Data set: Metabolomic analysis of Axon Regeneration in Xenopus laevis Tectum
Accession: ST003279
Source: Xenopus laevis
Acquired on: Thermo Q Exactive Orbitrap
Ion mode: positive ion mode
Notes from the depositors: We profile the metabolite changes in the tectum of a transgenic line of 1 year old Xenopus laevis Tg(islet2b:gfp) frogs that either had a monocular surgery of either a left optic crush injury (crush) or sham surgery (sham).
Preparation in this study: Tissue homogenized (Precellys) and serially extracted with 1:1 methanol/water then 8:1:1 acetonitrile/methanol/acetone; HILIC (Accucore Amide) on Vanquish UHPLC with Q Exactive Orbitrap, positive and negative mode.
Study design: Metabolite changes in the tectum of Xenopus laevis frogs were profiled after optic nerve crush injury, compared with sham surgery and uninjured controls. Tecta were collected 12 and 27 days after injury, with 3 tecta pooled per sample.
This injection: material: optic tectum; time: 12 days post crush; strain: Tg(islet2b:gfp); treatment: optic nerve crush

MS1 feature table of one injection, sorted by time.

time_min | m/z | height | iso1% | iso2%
13.69 | 105.0424 | 7.5e5 | - | -
13.74 | 105.1104 | 1.2e6 | - | -
13.74 | 88.1124 | 7.7e5 | - | -
13.78 | 75.1003 | 8.4e5 | - | -
13.78 | 87.1002 | 8.0e5 | - | -
13.78 | 111.0918 | 5.9e5 | - | -
13.78 | 95.0607 | 5.8e5 | - | -
13.78 | 103.0950 | 5.3e5 | - | -
13.78 | 100.1124 | 4.6e5 | - | -
13.78 | 89.1158 | 2.9e5 | - | -
13.78 | 81.0452 | 2.4e5 | - | -
13.78 | 97.0763 | 2.3e5 | - | -
13.78 | 123.0791 | 2.3e5 | - | -
13.78 | 101.1076 | 2.2e5 | - | -
13.78 | 94.0655 | 2.1e5 | - | -
13.78 | 108.0577 | 1.0e5 | - | -
13.83 | 261.1301 | 1.2e6 | 12 | -
13.83 | 313.1975 | 1.2e6 | 13 | -
13.83 | 217.1041 | 1.2e6 | - | -
13.83 | 324.1502 | 1.2e6 | 21 | -
13.83 | 305.1561 | 1.1e6 | - | -
13.83 | 116.1070 | 1.1e6 | - | -
13.83 | 360.3612 | 1.1e6 | 25 | -
13.83 | 155.1441 | 1.0e6 | - | -
13.83 | 296.2939 | 9.4e5 | 22 | -
13.83 | 277.1132 | 8.5e5 | - | -
13.83 | 349.1822 | 7.7e5 | - | -
13.83 | 111.0917 | 7.6e5 | - | -
13.83 | 553.3120 | 7.2e5 | 26 | -
13.83 | 125.1072 | 7.2e5 | - | -
13.83 | 337.1453 | 6.8e5 | 24 | -
13.83 | 597.3380 | 6.8e5 | - | -
13.83 | 144.9818 | 6.6e5 | - | -
13.83 | 365.1562 | 6.5e5 | - | -
13.83 | 346.3093 | 6.4e5 | - | -
13.83 | 215.1248 | 6.2e5 | - | -
13.83 | 119.1178 | 5.9e5 | - | -
13.83 | 255.1559 | 5.9e5 | - | -
13.83 | 205.1905 | 5.8e5 | 12 | -
13.83 | 409.1822 | 5.7e5 | - | -
13.83 | 153.1382 | 5.4e5 | - | -
13.83 | 453.2083 | 5.3e5 | - | -
13.83 | 393.2083 | 5.2e5 | - | -
13.83 | 130.1588 | 5.1e5 | - | -
13.83 | 321.1301 | 5.1e5 | 12 | -
13.83 | 641.3644 | 5.1e5 | 48 | -
13.83 | 226.9508 | 5.0e5 | - | -
13.83 | 685.3903 | 5.0e5 | 34 | -
13.83 | 139.1226 | 4.9e5 | - | -
13.83 | 493.3121 | 4.7e5 | 29 | -
13.83 | 537.3384 | 4.5e5 | - | -
13.83 | 279.0831 | 4.5e5 | 16 | 14
13.83 | 312.2887 | 4.4e5 | - | -
13.83 | 331.2080 | 4.4e5 | 24 | -
13.83 | 532.3829 | 4.4e5 | 34 | -
13.83 | 620.4351 | 4.2e5 | 24 | -
13.83 | 114.1277 | 3.9e5 | - | -
13.83 | 576.4090 | 3.9e5 | 43 | -
13.83 | 509.2861 | 3.9e5 | - | -
13.83 | 196.2055 | 3.9e5 | 18 | -
13.83 | 270.2783 | 3.8e5 | - | -
13.83 | 118.0862 | 3.8e5 | - | -
13.83 | 277.1040 | 3.7e5 | - | -
13.83 | 150.1274 | 3.7e5 | - | -
13.83 | 342.3356 | 3.7e5 | - | -
13.83 | 371.0912 | 3.4e5 | - | -
13.83 | 141.1383 | 3.4e5 | - | -
13.83 | 664.4612 | 3.4e5 | - | -
13.83 | 240.1798 | 3.3e5 | - | -
13.83 | 318.2782 | 3.3e5 | - | -
13.83 | 122.0963 | 3.2e5 | - | -
13.83 | 581.3644 | 3.2e5 | 46 | -
13.83 | 202.1796 | 3.2e5 | - | -
13.83 | 388.2528 | 3.2e5 | - | -
13.83 | 146.9799 | 3.1e5 | - | -
13.83 | 193.1331 | 3.1e5 | - | -
13.83 | 330.3144 | 3.1e5 | - | -
13.83 | 302.2833 | 3.0e5 | - | -
13.83 | 280.2991 | 2.9e5 | - | -
13.83 | 729.4163 | 2.8e5 | - | -
13.83 | 437.2345 | 2.8e5 | - | -
13.83 | 106.0458 | 2.7e5 | - | -
13.83 | 158.1536 | 2.7e5 | - | -
13.83 | 314.3043 | 2.6e5 | - | -
13.83 | 160.1328 | 2.6e5 | - | -
13.83 | 136.1118 | 2.6e5 | - | -
13.83 | 233.0779 | 2.5e5 | - | -
13.83 | 479.0944 | 2.5e5 | - | -
13.83 | 318.2912 | 2.5e5 | - | -
13.83 | 121.0162 | 2.4e5 | - | -
13.83 | 449.2861 | 2.4e5 | - | -
13.83 | 296.2423 | 2.4e5 | - | -
13.83 | 308.2423 | 2.4e5 | - | -
13.83 | 300.2008 | 2.3e5 | - | -
13.83 | 348.3250 | 2.3e5 | 32 | -
13.83 | 254.2834 | 2.3e5 | - | -
13.83 | 708.4865 | 2.2e5 | 49 | -
13.83 | 87.0920 | 2.1e5 | - | -
13.83 | 169.1695 | 2.1e5 | - | -
13.83 | 387.0861 | 2.1e5 | - | -
13.83 | 669.4165 | 2.0e5 | 41 | -
13.83 | 294.9381 | 2.0e5 | - | -
13.83 | 182.1899 | 2.0e5 | - | -
13.83 | 405.0521 | 2.0e5 | - | -
13.83 | 342.1007 | 1.9e5 | - | -
13.83 | 108.0809 | 1.9e5 | - | -
13.83 | 127.1228 | 1.8e5 | - | -
13.83 | 374.3405 | 1.8e5 | - | -
13.83 | 188.1640 | 1.8e5 | - | -
13.83 | 120.0807 | 1.8e5 | - | -
13.83 | 336.2733 | 1.8e5 | 32 | -
13.83 | 116.1434 | 1.8e5 | - | -
13.83 | 432.2791 | 1.8e5 | - | -
13.83 | 242.9248 | 1.8e5 | - | -
13.83 | 488.3565 | 1.7e5 | - | -
13.83 | 320.2937 | 1.7e5 | - | -
13.83 | 362.9252 | 1.7e5 | - | -
13.83 | 173.0780 | 1.7e5 | - | -
13.83 | 221.1853 | 1.7e5 | - | -
13.83 | 425.2861 | 1.6e5 | - | -
13.83 | 481.2604 | 1.6e5 | - | -
13.83 | 250.2006 | 1.6e5 | - | -
13.83 | 222.1693 | 1.6e5 | - | -
13.83 | 344.2939 | 1.5e5 | - | -
13.83 | 126.1276 | 1.5e5 | - | -
13.83 | 158.9637 | 1.5e5 | - | -
13.83 | 199.9901 | 1.5e5 | - | -
13.83 | 117.1023 | 1.4e5 | - | -
13.83 | 271.1508 | 1.4e5 | - | -
13.83 | 294.2783 | 1.4e5 | - | -
13.83 | 144.1380 | 1.4e5 | - | -
13.83 | 172.1691 | 1.4e5 | - | -
13.83 | 155.1539 | 1.4e5 | - | -
13.83 | 268.2109 | 1.4e5 | - | -
13.83 | 326.3770 | 1.4e5 | - | -
13.83 | 228.2680 | 1.4e5 | - | -
13.83 | 156.0417 | 1.3e5 | - | -
13.83 | 242.2472 | 1.3e5 | - | -
13.83 | 140.0679 | 1.3e5 | - | -
13.83 | 525.2866 | 1.3e5 | - | -
13.83 | 303.1406 | 1.3e5 | - | -
13.83 | 162.1273 | 1.3e5 | - | -
13.83 | 195.1223 | 1.2e5 | - | -
13.83 | 626.3939 | 1.2e5 | - | -
13.83 | 251.1845 | 1.2e5 | - | -
13.83 | 227.1248 | 1.1e5 | - | -
13.83 | 329.1715 | 1.1e5 | - | -
13.83 | 226.0115 | 1.1e5 | - | -
13.83 | 205.0789 | 1.0e5 | - | -
13.83 | 516.3880 | 1.0e5 | - | -
13.83 | 115.1229 | 1.0e5 | - | -
13.83 | 527.2729 | 9.8e4 | - | -
13.83 | 208.1327 | 9.8e4 | - | -
13.83 | 796.5388 | 9.6e4 | - | -
13.83 | 165.1382 | 9.4e4 | - | -
13.90 | 116.1070 | 1.3e6 | - | -
13.90 | 103.0949 | 1.2e6 | 8 | -
13.90 | 360.3614 | 1.2e6 | 23 | -
13.90 | 125.1072 | 1.1e6 | - | -
13.90 | 296.2939 | 1.1e6 | 19 | -
13.90 | 217.1041 | 1.1e6 | 9 | -
13.90 | 305.1562 | 1.0e6 | - | -
13.90 | 205.1906 | 1.0e6 | 10 | -
13.90 | 155.1441 | 1.0e6 | - | -
13.90 | 313.1976 | 9.6e5 | - | -
13.90 | 261.1302 | 9.6e5 | - | -
13.90 | 277.1133 | 9.0e5 | - | -
13.90 | 100.1123 | 8.4e5 | - | -
13.90 | 119.1179 | 8.4e5 | - | -
13.90 | 346.3094 | 8.4e5 | 18 | -
13.90 | 337.1454 | 7.6e5 | - | -
13.90 | 130.1589 | 7.3e5 | - | -
13.90 | 312.2888 | 6.9e5 | 20 | -
13.90 | 118.0862 | 6.7e5 | - | -
13.90 | 153.1383 | 6.6e5 | - | -
13.90 | 146.9800 | 6.6e5 | - | -
13.90 | 139.1227 | 6.6e5 | - | -
13.90 | 597.3382 | 6.5e5 | 42 | -
13.90 | 365.1562 | 6.3e5 | - | -
13.90 | 95.0607 | 6.1e5 | - | -
13.90 | 215.1249 | 6.1e5 | - | -
13.90 | 81.0452 | 5.9e5 | - | -
13.90 | 87.0921 | 5.6e5 | - | -
13.90 | 330.3146 | 5.6e5 | - | -
13.90 | 321.1300 | 5.5e5 | 21 | -
13.90 | 409.1823 | 5.5e5 | - | -
13.90 | 553.3122 | 5.5e5 | 40 | -
13.90 | 576.4090 | 5.4e5 | 45 | -
13.90 | 240.1798 | 5.3e5 | - | -
13.90 | 296.2423 | 5.3e5 | - | -
13.90 | 641.3644 | 5.2e5 | 38 | -
13.90 | 349.1823 | 5.2e5 | - | -
13.90 | 123.0791 | 5.1e5 | - | -
13.90 | 318.2782 | 5.1e5 | 18 | -
13.90 | 453.2083 | 5.1e5 | - | -
13.90 | 196.2055 | 4.8e5 | - | -
13.90 | 318.2914 | 4.8e5 | - | -
13.90 | 493.3121 | 4.6e5 | - | -
13.90 | 620.4351 | 4.6e5 | 53 | -
13.90 | 255.1559 | 4.6e5 | - | -
